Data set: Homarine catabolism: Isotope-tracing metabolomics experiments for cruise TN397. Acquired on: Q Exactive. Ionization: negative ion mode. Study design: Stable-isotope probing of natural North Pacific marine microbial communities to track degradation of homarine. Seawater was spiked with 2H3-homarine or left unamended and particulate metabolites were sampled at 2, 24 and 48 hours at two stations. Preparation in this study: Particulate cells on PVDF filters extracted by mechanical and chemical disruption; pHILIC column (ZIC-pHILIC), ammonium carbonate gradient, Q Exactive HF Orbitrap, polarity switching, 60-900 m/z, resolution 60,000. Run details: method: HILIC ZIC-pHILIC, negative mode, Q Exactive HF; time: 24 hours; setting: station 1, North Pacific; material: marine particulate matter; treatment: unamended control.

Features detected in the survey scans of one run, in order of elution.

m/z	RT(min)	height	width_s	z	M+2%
105.983	6.09	4.2e4	6	-	-
117.019	6.13	7.7e4	26	-	-
116.034	6.13	6.9e4	8	-	-
238.128	6.14	6.3e4	57	-	-
115.050	6.14	6.1e4	16	-	-
114.935	6.16	1.6e5	54	-	-
248.766	6.16	5.6e4	16	-	-
233.067	6.16	5.6e4	9	-	-
249.178	6.16	5.4e4	6	-	-
91.039	6.17	1.6e5	16	-	-
83.043	6.19	7.9e4	52	-	-
96.044	6.19	6.4e4	23	-	-
199.170	6.19	6.0e4	55	-	-
84.008	6.20	2.3e5	311	-	-
94.004	6.20	8.7e4	5	-	-
147.030	6.20	7.5e4	17	-	-
107.060	6.20	4.2e4	15	-	-
96.984	6.23	1.2e5	94	-	-
95.060	6.23	1.1e5	28	-	-
61.027	6.23	9.6e4	13	-	-
115.006	6.23	5.5e4	9	-	-
61.007	6.23	4.9e4	11	-	-
149.054	6.23	4.6e4	12	-	-
108.045	6.23	4.1e4	5	-	-
77.968	6.25	6.9e4	106	-	-
61.043	6.25	5.6e4	8	-	-
90.027	6.28	8.8e4	19	-	-
82.960	6.29	6.2e4	26	-	-
140.986	6.31	5.5e4	37	-	-
222.970	6.31	4.2e4	22	-	-
172.007	6.32	2.1e5	16	-	-
61.027	6.32	1.1e5	13	-	-
227.105	6.32	4.7e4	8	-	-
158.035	6.32	4.3e4	12	-	-
80.011	6.32	4.0e4	17	-	-
98.035	6.34	1.4e5	13	-	-
147.030	6.34	8.1e4	5	-	-
211.074	6.34	6.0e4	14	-	-
108.032	6.34	3.9e4	8	-	-
71.013	6.35	6.3e4	111	-	-
191.057	6.35	6.0e4	25	-	-
112.014	6.35	5.1e4	7	-	-
227.092	6.35	4.9e4	9	-	-
179.093	6.35	4.9e4	12	-	-
243.100	6.35	4.4e4	17	-	-
119.043	6.35	4.3e4	9	-	-
217.084	6.35	4.1e4	5	-	-
97.040	6.37	3.5e5	42	-	-
221.155	6.37	5.7e4	16	-	-
135.039	6.37	4.1e4	7	-	-
76.987	6.38	3.4e5	4	-	-
99.019	6.38	2.8e5	27	-	-
73.016	6.38	1.0e5	16	-	-
93.045	6.38	8.7e4	7	-	-
80.024	6.38	8.3e4	9	-	-
61.009	6.38	7.5e4	28	-	-
68.024	6.38	6.7e4	41	-	-
178.062	6.38	6.6e4	11	-	-
193.073	6.38	6.3e4	11	-	-
132.019	6.38	5.5e4	28	-	-
248.766	6.38	4.9e4	8	-	-
79.956	6.38	4.9e4	7	-	-
148.070	6.38	4.6e4	7	-	-
178.073	6.38	4.4e4	5	-	-
255.100	6.38	4.3e4	13	-	-
190.073	6.40	1.5e5	28	-	-
150.030	6.40	8.2e4	12	-	-
61.036	6.40	7.4e4	14	-	-
152.082	6.40	6.4e4	11	-	-
164.065	6.40	5.4e4	16	-	-
158.055	6.40	5.0e4	5	-	-
172.070	6.40	4.0e4	17	-	-
141.001	6.43	7.4e4	93	-	-
61.007	6.43	6.4e4	10	-	-
139.937	6.43	5.9e4	39	-	-
139.062	6.43	5.9e4	8	-	-
126.066	6.43	5.4e4	10	-	-
215.105	6.43	4.7e4	6	-	-
185.046	6.43	4.5e4	9	-	-
176.046	6.43	4.1e4	9	-	-
121.040	6.44	2.2e5	42	-	-
132.039	6.44	5.4e4	16	-	-
205.073	6.44	5.1e4	12	-	-
97.003	6.44	5.0e4	23	-	-
101.035	6.44	4.8e4	12	-	-
87.044	6.46	4.4e5	220	-	-
235.954	6.49	8.8e4	17	-	-
129.055	6.51	6.2e4	22	-	-
116.024	6.52	2.6e5	13	-	-
91.021	6.52	2.3e5	150	-	-
117.045	6.52	8.6e4	22	-	-
196.063	6.52	7.5e4	19	-	-
147.056	6.52	6.5e4	15	-	-
61.043	6.52	6.5e4	16	-	-
189.089	6.52	5.5e4	16	-	-
134.046	6.52	4.7e4	10	-	-
82.960	6.54	4.9e4	8	-	-
213.089	6.55	1.1e5	7	-	-
243.063	6.55	4.0e4	6	-	-
214.082	6.57	8.5e4	8	-	-
101.035	6.57	7.0e4	23	-	-
116.034	6.57	7.0e4	9	-	-
108.019	6.63	3.9e5	11	-	-
138.066	6.63	3.6e5	11	-	-
189.078	6.63	2.7e5	8	-	-
84.019	6.63	2.5e5	9	-	-
104.024	6.63	1.5e5	11	-	-
151.062	6.63	1.5e5	5	-	-
216.089	6.63	1.5e5	12	-	-
158.047	6.63	1.4e5	26	-	-
139.050	6.63	1.4e5	5	-	-
185.083	6.63	1.4e5	20	-	-
96.008	6.63	1.3e5	8	-	-
191.093	6.63	1.3e5	9	-	-
201.078	6.63	1.3e5	5	-	-
137.046	6.63	1.2e5	9	-	-
146.055	6.63	1.2e5	6	-	-
213.089	6.63	1.2e5	19	-	-
120.019	6.63	1.2e5	13	-	-
178.062	6.63	1.1e5	5	-	-
115.050	6.63	1.1e5	7	-	-
164.082	6.63	1.1e5	5	-	-
140.046	6.63	1.0e5	8	-	-
147.030	6.63	9.9e4	5	-	-
112.040	6.63	9.6e4	9	-	-
218.105	6.63	9.3e4	11	-	-
188.057	6.63	9.2e4	6	-	-
126.066	6.63	8.5e4	6	-	-
243.100	6.63	8.4e4	6	-	-
158.035	6.63	8.3e4	5	-	-
230.105	6.63	8.2e4	33	-	-
94.004	6.63	7.7e4	26	-	-
228.089	6.63	7.6e4	15	-	-
93.028	6.63	7.4e4	39	-	-
200.057	6.63	7.3e4	13	-	-
143.035	6.63	7.1e4	9	-	-
201.089	6.63	7.1e4	17	-	-
191.057	6.63	7.0e4	6	-	-
158.055	6.63	6.4e4	8	-	-
211.074	6.63	5.6e4	15	-	-
237.089	6.63	5.4e4	14	-	-
227.105	6.63	5.4e4	8	-	-
108.056	6.64	3.8e5	12	-	-
134.071	6.64	2.8e5	11	-	-
146.072	6.64	2.7e5	11	-	-
111.019	6.64	2.6e5	41	-	-
160.062	6.64	2.2e5	7	-	-
179.057	6.64	2.2e5	4	-	-
119.024	6.64	1.6e5	5	-	-
200.094	6.64	1.5e5	6	-	-
137.035	6.64	1.5e5	11	-	-
94.040	6.64	1.4e5	7	-	-
138.030	6.64	1.2e5	10	-	-
112.051	6.64	1.1e5	6	-	-
117.020	6.64	1.1e5	5	-	-
176.057	6.64	8.2e4	5	-	-
154.061	6.64	7.8e4	16	-	-
137.071	6.64	7.8e4	26	-	-
139.062	6.64	7.6e4	6	-	-
126.030	6.64	7.2e4	16	-	-
187.073	6.64	7.0e4	26	-	-
178.073	6.64	6.5e4	4	-	-
176.046	6.64	6.0e4	8	-	-
99.055	6.64	6.0e4	25	-	-
112.059	6.64	4.6e4	6	-	-
248.766	6.66	7.6e4	17	-	-
151.051	6.66	5.6e4	44	-	-
157.012	6.66	4.9e4	11	-	-
208.934	6.66	4.3e4	32	-	-
88.987	6.67	4.0e4	10	-	-
61.027	6.73	1.0e5	22	-	-
61.222	6.73	5.4e4	23	-	-
134.046	6.76	4.5e4	6	-	-
82.960	6.78	4.9e4	11	-	-
96.019	6.78	4.7e4	12	-	-
99.055	6.78	4.2e4	9	-	-
135.030	6.80	1.1e5	8	-	-
119.035	6.80	6.6e4	9	-	-
61.037	6.80	5.9e4	10	-	-
169.051	6.80	5.9e4	6	-	-
143.035	6.80	4.8e4	5	-	-
134.054	6.80	4.2e4	10	-	-
232.925	6.80	4.0e4	10	-	-
160.051	6.81	1.2e5	12	-	-
184.062	6.81	9.6e4	10	-	-
164.082	6.81	8.6e4	37	-	-
117.020	6.81	8.3e4	9	-	-
243.100	6.81	6.1e4	10	-	-
149.083	6.81	5.3e4	10	-	-
200.057	6.81	5.1e4	7	-	-
211.074	6.81	5.0e4	29	-	-
155.036	6.81	4.7e4	12	-	-
125.071	6.81	4.5e4	21	-	-
126.066	6.81	4.4e4	7	-	-
119.060	6.83	1.3e5	20	-	-
158.035	6.83	4.9e4	9	-	-
147.030	6.83	4.9e4	18	-	-
154.061	6.83	4.3e4	7	-	-
87.044	6.86	3.6e5	26	-	-
205.073	6.86	4.4e4	12	-	-
